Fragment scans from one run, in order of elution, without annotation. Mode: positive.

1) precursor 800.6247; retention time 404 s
184.0724 18
385.2700 4
740.4697 4
741.4570 3
742.5707 100
800.6157 39

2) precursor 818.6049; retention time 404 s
184.0721 17
760.5826 100
818.6143 54

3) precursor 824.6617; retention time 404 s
184.0715 12
339.2899 8
493.3846 23
507.3647 90
523.4745 14
549.4846 17
575.5098 8
601.5065 10
603.5312 26
617.5223 18
635.5134 8
641.4415 17
764.4819 17
764.5080 13
766.5792 100
789.6204 17
807.6198 21
807.6511 21

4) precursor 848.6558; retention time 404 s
184.0732 9
293.2085 5
343.1915 4
519.4079 3
535.3876 5
549.4855 8
745.4503 8
760.5751 12
760.6050 8
761.5879 100
766.5684 11
788.4853 78
788.5349 4
813.6207 4
813.6409 5
848.6454 34

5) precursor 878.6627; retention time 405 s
184.0741 3
519.4364 22
531.3901 4
549.4122 4
559.3619 4
617.5107 4
643.4691 8
761.5446 4
761.5757 15
809.6167 39
818.5355 29
827.6330 9
843.6748 7
861.6189 7
861.6619 19
878.6615 100

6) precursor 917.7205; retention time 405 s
293.2079 8
338.2826 9
587.4610 3
588.4653 42
589.4554 12
864.7144 15
882.6512 11
882.6898 100
899.6499 7
899.6864 30
900.7022 30

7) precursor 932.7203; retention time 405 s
275.1991 2
293.2105 15
367.2483 2
465.3560 1
587.4649 3
603.4597 3
605.4737 37
641.4298 2
641.4538 2
659.4481 31
775.5818 2
879.6516 3
879.6807 2
881.6708 2
881.7059 2
897.6798 29
915.6888 8
932.7138 100

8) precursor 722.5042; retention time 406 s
164.0067 4
279.2699 1
439.2336 4
559.5195 3
579.5298 3
580.5190 7
580.5496 5
581.5346 26
617.1835 1
679.4500 5
679.4909 13
722.5063 100

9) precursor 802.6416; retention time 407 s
184.0744 16
577.5191 3
578.5207 7
743.4918 9
744.5892 100

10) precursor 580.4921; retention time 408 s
149.0941 7
191.1087 9
201.1688 4
209.1073 6
215.1385 6
229.1566 20
247.1722 32
257.1503 13
265.1775 5
275.1606 41
293.1719 31
461.3955 6
517.4548 57
563.4648 92
580.4943 100

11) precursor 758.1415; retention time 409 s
184.0722 100
577.5213 4
756.5521 3

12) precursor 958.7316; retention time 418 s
293.2097 16
613.4824 3
629.4731 2
631.4905 43
641.4374 2
659.4498 32
801.5829 2
870.6089 3
905.6789 2
907.6972 2
923.6929 31
941.7042 8
958.7253 100

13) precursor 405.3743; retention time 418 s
132.1404 2
139.0771 10
139.1124 4
149.0249 14
181.1174 1
195.1415 5
405.3685 100

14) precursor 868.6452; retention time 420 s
184.0731 16
495.4424 5
595.3975 4
628.5066 4
683.5953 19
806.5073 8
808.5012 12
808.5750 3
810.5950 100
850.6676 5
868.6414 53

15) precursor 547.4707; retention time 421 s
193.0071 2
305.1310 10
474.4279 9
547.4714 100

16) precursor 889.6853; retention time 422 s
184.0764 6
277.2173 13
278.2261 9
548.4760 13
562.4836 23
562.4937 7
578.4573 23
605.5438 9
644.4619 34
787.5983 16
788.6073 40
838.6191 11
853.6412 11
854.6377 52
854.6700 48
871.5917 11
871.6335 13
872.6722 100

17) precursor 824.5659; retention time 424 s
162.9548 3
184.0746 5
273.1281 1
465.3231 1
507.4126 1
521.4433 2
549.4880 2
603.5642 1
736.5947 2
745.5953 3
764.5212 3
764.5875 3
765.4589 3
765.4848 20
789.6104 5
806.6404 3
824.5618 100

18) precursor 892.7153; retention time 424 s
293.2119 9
547.4744 11
561.4479 6
563.4666 18
575.5009 7
577.4431 12
577.5112 7
589.4695 4
601.4453 17
605.4809 5
629.4745 18
757.5994 6
810.5664 10
832.4982 7
839.6129 5
839.6647 7
857.6859 33
892.7069 100

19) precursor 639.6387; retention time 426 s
88.1133 37
264.2689 8
282.2795 1
534.5209 22
552.5064 1
552.5330 6
565.4334 3
639.6371 100

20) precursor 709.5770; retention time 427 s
109.1011 2
339.2935 8
411.3080 7
412.3010 13
412.3166 13
437.3259 13
491.3578 10
492.3768 47
494.4067 4
519.4475 26
520.4385 32
534.5394 2
692.5324 5
692.5566 7
709.5789 100

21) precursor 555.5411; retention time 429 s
253.2670 3
264.2677 12
265.2740 32
266.2760 23
267.2780 10
283.2832 6
284.2874 6
285.2919 4
519.5265 6
535.5273 10
537.5319 100
555.5432 20

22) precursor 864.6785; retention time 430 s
291.2017 7
521.4582 10
531.3683 6
535.4365 5
573.3781 7
575.5093 8
575.5313 6
601.4506 6
611.5416 8
629.4732 16
777.5716 9
782.5776 6
804.5373 8
806.6300 5
811.6341 12
813.6462 8
829.6516 31
864.6885 100

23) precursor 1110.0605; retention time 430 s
557.5463 3
558.5410 89
573.5372 8
605.6098 6
727.5513 3
1110.0702 100

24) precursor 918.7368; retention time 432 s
277.2176 6
293.2108 3
529.3847 3
573.4856 6
589.4802 24
601.4364 2
605.4744 6
627.4594 24
631.4924 2
759.5731 5
783.6102 2
785.6222 3
865.6885 16
883.6965 65
901.6927 4
918.7277 100

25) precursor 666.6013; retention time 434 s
88.1151 10
184.0795 7
283.2763 3
551.4960 26
666.5981 100

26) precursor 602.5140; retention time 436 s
88.1140 100
123.1159 4
416.2602 40
417.2629 32

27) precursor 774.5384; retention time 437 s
124.9988 1
164.0086 1
184.0728 19
185.0798 4
186.0804 2
307.2915 1
463.1991 2
633.4969 1
633.5270 6
725.4961 1
731.4956 17
762.5692 1
762.6125 6
763.6072 5
764.6038 4
772.0673 1
772.1645 1
774.5338 100

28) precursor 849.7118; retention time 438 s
184.0732 12
762.5956 100

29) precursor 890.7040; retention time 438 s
277.2179 7
293.2078 5
547.4711 10
561.4444 5
563.4631 10
577.4442 7
577.5157 5
605.4760 8
617.4494 12
627.4565 11
645.4737 7
808.6353 4
837.6456 5
839.6636 7
855.6528 12
855.6820 10
873.6572 11
890.7007 100

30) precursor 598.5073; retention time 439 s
155.1451 2
299.2200 4
327.2518 6
338.2690 3
355.2861 4
381.2964 49
383.3021 3
383.3228 2
409.3299 44
411.3483 30
437.3535 7
465.3969 5
493.4250 8
493.4503 3
521.4539 3
563.4971 5
598.5063 100

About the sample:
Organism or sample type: Homo sapiens
Treatment: before acute exercise
Material: subcutaneous adipose tissue
Method: QTOF positive mode
Dataset: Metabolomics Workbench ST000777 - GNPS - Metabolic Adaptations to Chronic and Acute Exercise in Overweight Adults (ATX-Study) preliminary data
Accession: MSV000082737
